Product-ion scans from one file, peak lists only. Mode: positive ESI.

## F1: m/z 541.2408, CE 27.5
541.2429 100
345.3643 15
138.7315 11
130.8192 12
81.0702 14
75.1529 11
58.1688 10
50.4449 9

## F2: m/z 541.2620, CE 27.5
541.2613 100
437.6638 4
406.2597 4
352.8262 4
192.9123 3
128.1202 4
120.0810 4
105.0706 4
72.0826 4
56.9656 8

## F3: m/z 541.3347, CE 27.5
541.3337 100
434.4086 2
293.9804 2
162.0064 2
70.9161 1

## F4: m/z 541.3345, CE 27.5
541.3330 100
250.3670 10
198.5979 12
153.3506 9
131.8305 10
124.7660 11
76.1189 9
73.2641 10
68.1910 8
64.6659 9
59.3631 8
57.0707 11
55.5609 8

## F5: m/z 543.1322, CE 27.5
543.1313 100
453.9099 5
431.0970 6
381.0826 21
133.9324 4

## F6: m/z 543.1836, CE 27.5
543.1835 100
146.1584 2
137.0597 2
133.1233 2
129.8595 2
111.0953 2
78.0390 2

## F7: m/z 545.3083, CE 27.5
545.3070 100
446.2498 10
81.0704 11
71.9121 5
67.0549 6

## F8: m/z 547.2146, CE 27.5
547.2148 100
542.0070 3
447.1244 4
385.1605 6
252.0636 3
159.0421 6
120.9564 3
109.0157 3
86.0968 3
54.9178 3

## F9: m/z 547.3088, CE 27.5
547.3083 100
491.8703 5
487.1799 6
415.9599 5
400.1954 5
244.7610 5
191.7762 4
147.0441 4
125.8557 4
95.0857 4
81.0341 3
70.0658 3
60.0450 3

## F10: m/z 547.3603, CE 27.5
547.3594 100
415.6844 5
376.3531 4
177.2167 4
63.0427 3
59.0562 3

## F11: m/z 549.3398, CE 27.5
549.3394 100
227.0145 9
195.8718 10
55.9563 8

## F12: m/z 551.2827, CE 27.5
551.2825 100
187.0033 3
155.0620 2
119.0998 2
102.9400 3
81.9138 2
69.0351 2

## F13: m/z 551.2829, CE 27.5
551.2828 100
446.4413 3
357.2273 3
266.0184 3
240.8577 3
232.9992 3
215.1548 3
171.9222 3
149.0229 3
129.1037 2
93.0706 3
81.0705 4
58.9330 2

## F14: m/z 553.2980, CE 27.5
553.2981 100
340.2523 3
259.0783 3
249.8085 2
203.0526 3

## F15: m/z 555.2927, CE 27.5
555.2921 100
262.0099 24
249.7639 25
182.0671 25
57.0707 20

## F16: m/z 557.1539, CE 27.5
497.1331 100
406.1163 10
374.0756 21
283.0604 10
242.0322 21
226.0388 11
219.0180 9
212.0242 9
207.0444 16
200.0229 38
184.0284 15
181.0288 11
177.0079 9
166.0176 12
158.9968 14
158.0118 10
152.0018 11
143.0016 11
140.0018 33
116.9862 18
98.9759 47
56.9656 44

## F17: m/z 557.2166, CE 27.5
557.2160 100
465.6866 7
336.6920 7
307.0954 13
241.0851 7
200.1658 7
198.1813 8
141.9039 6
137.0597 47
110.0740 5
69.0340 30

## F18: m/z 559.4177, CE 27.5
559.4177 100
519.7150 2
488.0077 2
231.9978 2
81.9149 1

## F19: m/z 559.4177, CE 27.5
559.4177 100
268.8312 4
120.9295 3
73.8875 3
64.0872 2

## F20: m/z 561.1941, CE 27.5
561.1945 100
500.8122 7
356.2151 7
233.8086 8
226.9858 6
201.1526 7
117.0528 6
61.8929 4

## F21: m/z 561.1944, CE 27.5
561.1941 100
405.8584 3
399.1436 8
351.1044 3
336.8592 3
245.0038 3
202.0611 6
194.9382 3
123.0444 3
100.9611 2
86.0967 5
84.0813 4
72.0814 2
70.0658 5

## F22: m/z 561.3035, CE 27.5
561.3030 100
509.4487 4
508.7953 4
412.3612 4
367.2462 10
361.7357 3
236.8717 3
215.2613 3

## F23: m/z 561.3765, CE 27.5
561.3776 100
343.8225 9
271.7939 9
110.9989 8

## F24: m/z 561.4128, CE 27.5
561.4133 100
509.8439 6
391.3982 7
236.0470 6
191.7983 5

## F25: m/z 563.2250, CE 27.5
563.2250 100
494.1943 4
494.1205 2
225.0083 2
184.0233 2
92.1107 2
83.0734 2
71.8764 2
61.0283 2

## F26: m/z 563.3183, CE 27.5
563.3176 100
550.0184 6
236.7841 5
236.0243 5
193.7814 5
160.0221 5
116.0710 6
93.9236 5
84.0446 6
81.0703 6
67.0548 9
66.0256 4

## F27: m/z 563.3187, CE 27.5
563.3183 100
517.7756 8
460.9383 8
364.8896 7
248.7973 7
180.9262 7
174.0795 6

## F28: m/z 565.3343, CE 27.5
565.3335 100
292.8186 7
91.7613 7
91.7101 7
57.2026 5
52.4304 5
50.0631 5

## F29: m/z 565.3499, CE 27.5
565.3498 20
352.3001 2
328.0426 2
318.2113 2
317.2085 100
243.0282 2
219.1437 2

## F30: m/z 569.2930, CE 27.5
569.2927 100
436.8965 5
331.1021 5
259.0791 4
160.9986 3
79.0548 3
61.0292 2

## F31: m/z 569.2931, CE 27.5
569.2925 100
471.2172 4
463.3889 4
331.1065 3
317.6872 4
267.7573 4
204.1888 3

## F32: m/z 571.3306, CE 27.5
369.1844 30
346.1685 56
329.1621 5
328.1581 100
323.1540 11
305.1424 41
287.1313 26
213.7501 3
193.0291 7
170.0126 6
147.0442 5
138.8809 3
97.9916 4
97.9680 3
56.9656 42

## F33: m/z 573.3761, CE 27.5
573.3734 100
331.1366 13
321.7754 14
136.1141 11
120.1295 12
96.1224 11

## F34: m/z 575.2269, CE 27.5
575.2267 8
217.0854 3
205.0854 4
189.0906 4
187.0754 3
175.0753 10
157.0646 4
151.0388 3
145.0649 3
137.0597 100
131.0492 3
129.0699 5
122.0363 5
94.0416 2
91.0546 2
81.0340 8

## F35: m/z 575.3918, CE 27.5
575.3933 100
501.1643 7
404.3729 8
296.7259 7
176.0431 6
133.1015 10
87.0447 10
81.0705 11
71.0864 5
67.0552 8

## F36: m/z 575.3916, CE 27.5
575.3947 100
350.3634 5
113.0610 5
95.9794 6
88.9986 4

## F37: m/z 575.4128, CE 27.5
575.4131 100
437.0569 4
342.0764 4
317.2801 3
299.8154 3
271.2085 5
221.7799 3

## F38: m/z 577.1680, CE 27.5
577.1697 100
184.9749 16
122.9465 15
115.1471 14

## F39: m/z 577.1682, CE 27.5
577.1694 100
375.1830 29
174.2090 23
104.3503 23

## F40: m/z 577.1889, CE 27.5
577.1888 100
533.1991 10
509.4693 6
504.5340 5
397.0367 5
339.8410 6
235.8675 5
173.1292 6
86.0968 9
70.0657 8
64.9957 4
64.0770 4

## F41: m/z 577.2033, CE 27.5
577.2032 100
289.1189 10
151.0375 11
150.0925 9
104.0969 8
91.1109 8

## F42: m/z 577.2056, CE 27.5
577.2020 100
571.4979 6
424.2178 6
363.9256 6
317.1419 8
316.1369 14
315.1327 10
297.1259 9
186.7728 5
155.9239 6
95.0861 10
91.0547 6
84.0450 5
72.9600 5
67.0549 6

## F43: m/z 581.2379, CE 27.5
503.2061 2
397.1647 2
379.1543 4
367.1527 4
335.1272 2
317.1170 2
151.0750 6
137.0597 100
122.0364 8
119.0492 2
94.0419 3
91.0547 4

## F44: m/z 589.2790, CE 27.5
511.4739 10
381.2076 34
366.8947 10
337.0429 9
245.1547 21
193.7901 9
147.0444 14
137.0596 100
133.0647 15
129.0709 14
119.0496 15
91.0552 16
81.0708 14
57.0708 27

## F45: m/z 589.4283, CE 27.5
589.4282 100
171.9955 2
142.9388 2
81.0534 2
76.0372 2

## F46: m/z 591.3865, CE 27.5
591.3862 100
357.3205 6
334.6569 6
188.7814 5
89.0001 5

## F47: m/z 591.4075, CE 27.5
591.4078 100
424.2082 3
240.7521 2
215.2536 3
76.1092 2

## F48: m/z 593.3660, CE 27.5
593.3651 100
430.3766 6
238.1510 5
214.0392 6
97.9812 5
62.9109 4

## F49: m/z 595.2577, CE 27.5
388.1425 100
369.1466 15
365.1271 22
348.1129 6
347.1160 21
346.1323 14
330.1024 8
328.1219 22
323.1169 14
316.1216 30
305.1074 9
293.1056 20
275.0953 12
270.1174 8
247.1021 7
181.0292 9
158.0124 15
140.0018 15
134.9973 6
116.9861 12
98.9758 15
56.9656 16

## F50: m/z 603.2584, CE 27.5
410.2071 100
285.7080 46
245.1274 43
177.0542 98
147.0436 68
145.8901 39
145.0644 64
115.9423 46
105.0704 48
93.0704 50
91.0547 87
65.9178 36
57.0706 59

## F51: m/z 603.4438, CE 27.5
603.4443 100
387.9277 2
169.0627 2
88.8713 2
83.0556 1

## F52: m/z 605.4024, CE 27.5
605.4007 100
346.9377 12
305.8169 9
231.2604 9
225.1233 9
127.0797 9
83.0857 8

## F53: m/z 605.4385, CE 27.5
605.4373 100
299.2835 7
133.1709 7
93.0703 8
90.8884 6
81.0704 9
67.0549 8
57.0707 7
55.0551 6

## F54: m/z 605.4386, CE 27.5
605.4382 100
507.4080 6
351.2141 16
291.1935 9
81.0704 6
67.0551 5

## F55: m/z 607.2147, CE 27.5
607.2136 100
534.8754 9
528.8931 8
505.4467 8
451.1530 8
410.1337 14
336.0704 9
223.1993 7
205.7555 8
187.9099 8
129.1203 8
116.0148 7

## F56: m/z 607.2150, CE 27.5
607.2137 100
410.1350 10
202.2392 5
80.0202 4

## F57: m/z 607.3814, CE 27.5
607.3805 100
233.1954 2
61.9198 2
54.0685 2

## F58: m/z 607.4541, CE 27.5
607.4541 100
526.4324 3
401.7161 3
351.2126 17
343.0010 3
291.1941 7
222.8048 3
133.9898 2
108.0135 2
67.0551 4

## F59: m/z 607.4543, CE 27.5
607.4533 100
547.4308 6
521.9675 2
388.7919 3
255.1240 3

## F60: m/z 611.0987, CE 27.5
381.0797 5
371.0325 2
268.9821 100
268.9481 7
209.0867 2
94.9301 2

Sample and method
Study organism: Ginkgo biloba
Acquired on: Q Exactive
Dataset: Reference metabolome of Ginkgo biloba, several tissues, redundant spectra removed
